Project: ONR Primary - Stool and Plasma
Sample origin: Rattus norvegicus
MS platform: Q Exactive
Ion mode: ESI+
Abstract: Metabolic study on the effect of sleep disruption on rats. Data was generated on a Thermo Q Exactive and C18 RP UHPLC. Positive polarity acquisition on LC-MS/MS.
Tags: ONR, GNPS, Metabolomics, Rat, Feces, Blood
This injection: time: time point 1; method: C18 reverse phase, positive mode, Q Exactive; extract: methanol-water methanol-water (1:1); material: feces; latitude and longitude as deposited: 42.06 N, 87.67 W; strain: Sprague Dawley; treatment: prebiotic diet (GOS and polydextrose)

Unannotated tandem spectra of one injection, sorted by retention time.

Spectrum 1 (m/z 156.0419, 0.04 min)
* mass=156.042 | h=1000
* mass=133.975 | h=26
* mass=132.976 | h=30
* mass=131.974 | h=384
* mass=130.063 | h=115
* mass=115.964 | h=55
* mass=114.965 | h=39
* mass=113.964 | h=580
* mass=108.959 | h=59
* mass=90.948 | h=130
* mass=80.037 | h=24
* mass=74.097 | h=155
* mass=73.938 | h=25
* mass=72.938 | h=360

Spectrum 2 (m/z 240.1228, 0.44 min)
* mass=240.122 | h=1000
* mass=222.111 | h=197
* mass=211.144 | h=131
* mass=175.123 | h=223
* mass=167.070 | h=126
* mass=148.112 | h=181
* mass=140.071 | h=357
* mass=140.034 | h=171
* mass=130.086 | h=146
* mass=126.092 | h=116
* mass=122.060 | h=194
* mass=101.060 | h=306
* mass=84.081 | h=495
* mass=55.055 | h=161

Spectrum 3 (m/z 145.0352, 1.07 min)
* mass=145.035 | h=54
* mass=122.019 | h=1000
* mass=121.966 | h=46
* mass=118.065 | h=32
* mass=102.971 | h=35
* mass=98.061 | h=59
* mass=97.008 | h=91
* mass=84.960 | h=132
* mass=56.965 | h=63

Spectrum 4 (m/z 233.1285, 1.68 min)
* mass=233.128 | h=1000
* mass=133.076 | h=166
* mass=104.071 | h=87
* mass=103.870 | h=62
* mass=86.978 | h=67
* mass=86.097 | h=99
* mass=84.960 | h=60
* mass=84.081 | h=136

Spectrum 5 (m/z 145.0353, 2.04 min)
* mass=145.035 | h=40
* mass=122.019 | h=1000
* mass=121.966 | h=53
* mass=102.971 | h=30
* mass=97.008 | h=84
* mass=84.960 | h=116

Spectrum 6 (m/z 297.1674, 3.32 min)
* mass=297.166 | h=1000
* mass=279.157 | h=154
* mass=265.087 | h=54
* mass=264.281 | h=61
* mass=178.122 | h=100
* mass=166.051 | h=55
* mass=86.097 | h=52
* mass=84.081 | h=121
* mass=69.071 | h=50

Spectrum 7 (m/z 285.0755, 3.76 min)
* mass=285.075 | h=1000
* mass=272.945 | h=47
* mass=270.053 | h=54
* mass=108.947 | h=42
* mass=105.142 | h=44
* mass=84.081 | h=46
* mass=81.071 | h=49
* mass=79.055 | h=42
* mass=68.979 | h=35

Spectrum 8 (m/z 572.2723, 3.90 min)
* mass=572.273 | h=1000
* mass=545.842 | h=51
* mass=462.194 | h=46
* mass=318.227 | h=45
* mass=258.183 | h=37
* mass=230.175 | h=43
* mass=213.160 | h=112
* mass=185.165 | h=95
* mass=116.071 | h=65
* mass=110.093 | h=39
* mass=104.033 | h=43
* mass=86.097 | h=108
* mass=72.081 | h=68

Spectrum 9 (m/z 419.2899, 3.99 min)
* mass=419.289 | h=1000
* mass=401.281 | h=468
* mass=271.168 | h=183
* mass=253.158 | h=228
* mass=180.102 | h=185
* mass=175.074 | h=180
* mass=147.081 | h=261
* mass=131.118 | h=417
* mass=121.102 | h=194
* mass=114.092 | h=641
* mass=93.070 | h=259
* mass=81.070 | h=182
* mass=72.081 | h=244
* mass=67.055 | h=201

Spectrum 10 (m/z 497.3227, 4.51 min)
* mass=497.326 | h=1000
* mass=331.081 | h=154
* mass=254.308 | h=67
* mass=236.872 | h=74
* mass=75.027 | h=100

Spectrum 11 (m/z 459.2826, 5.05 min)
* mass=459.282 | h=1000
* mass=440.322 | h=46
* mass=400.244 | h=48
* mass=189.164 | h=44
* mass=175.148 | h=67
* mass=169.094 | h=45
* mass=163.148 | h=40
* mass=161.133 | h=53
* mass=147.116 | h=45
* mass=135.116 | h=37
* mass=121.101 | h=35
* mass=119.085 | h=37
* mass=95.086 | h=104
* mass=81.070 | h=50

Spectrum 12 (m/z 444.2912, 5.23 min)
* mass=444.290 | h=1000
* mass=179.798 | h=80
* mass=161.132 | h=78
* mass=139.887 | h=74

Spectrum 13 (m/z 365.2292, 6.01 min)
* mass=365.230 | h=1000
* mass=272.698 | h=60
* mass=185.801 | h=48
* mass=97.101 | h=43
* mass=54.983 | h=35

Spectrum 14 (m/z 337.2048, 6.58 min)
* mass=337.204 | h=1000
* mass=319.193 | h=373
* mass=305.211 | h=259
* mass=261.102 | h=90
* mass=243.091 | h=229
* mass=147.082 | h=66
* mass=123.044 | h=566
* mass=104.855 | h=59
* mass=99.968 | h=58

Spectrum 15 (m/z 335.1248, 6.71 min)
* mass=335.126 | h=1000
* mass=284.906 | h=447
* mass=194.080 | h=413
* mass=110.994 | h=409

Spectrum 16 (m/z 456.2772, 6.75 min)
* mass=456.275 | h=557
* mass=452.277 | h=69
* mass=451.272 | h=671
* mass=434.268 | h=76
* mass=433.264 | h=585
* mass=415.252 | h=182
* mass=397.238 | h=74
* mass=336.864 | h=51
* mass=255.822 | h=54
* mass=218.046 | h=161
* mass=153.013 | h=53
* mass=148.096 | h=55
* mass=95.086 | h=67
* mass=80.948 | h=1000

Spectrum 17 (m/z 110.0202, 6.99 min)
* mass=97.010 | h=82
* mass=96.010 | h=226
* mass=88.005 | h=112
* mass=87.005 | h=1000
* mass=81.071 | h=33
* mass=77.999 | h=32
* mass=72.938 | h=46
* mass=67.936 | h=48
* mass=67.055 | h=62

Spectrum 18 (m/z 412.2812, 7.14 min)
* mass=412.281 | h=1000
* mass=355.215 | h=89
* mass=344.226 | h=115
* mass=343.222 | h=84
* mass=315.669 | h=58
* mass=166.203 | h=57
* mass=121.101 | h=70

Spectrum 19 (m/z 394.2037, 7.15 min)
* mass=394.203 | h=84
* mass=376.293 | h=110
* mass=375.290 | h=133
* mass=372.190 | h=126
* mass=371.188 | h=1000
* mass=369.173 | h=64
* mass=353.178 | h=250
* mass=351.162 | h=164
* mass=278.277 | h=57
* mass=123.044 | h=529
* mass=96.076 | h=54
* mass=74.876 | h=44
* mass=57.071 | h=50

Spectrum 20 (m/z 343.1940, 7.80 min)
* mass=343.194 | h=1000
* mass=289.239 | h=42
* mass=221.244 | h=45
* mass=129.977 | h=43
* mass=103.904 | h=36
* mass=67.008 | h=32
* mass=56.966 | h=81

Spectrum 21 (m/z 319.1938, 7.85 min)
* mass=319.194 | h=1000
* mass=214.249 | h=42
* mass=167.120 | h=45
* mass=56.966 | h=204

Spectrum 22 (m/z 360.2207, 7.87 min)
* mass=360.221 | h=69
* mass=355.216 | h=44
* mass=338.208 | h=103
* mass=337.205 | h=1000
* mass=320.199 | h=58
* mass=319.194 | h=675
* mass=56.966 | h=37

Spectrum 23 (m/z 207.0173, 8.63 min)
* mass=184.002 | h=169
* mass=166.098 | h=39
* mass=165.990 | h=74
* mass=165.113 | h=77
* mass=156.991 | h=70
* mass=148.087 | h=54
* mass=133.975 | h=528
* mass=116.972 | h=59
* mass=115.964 | h=1000
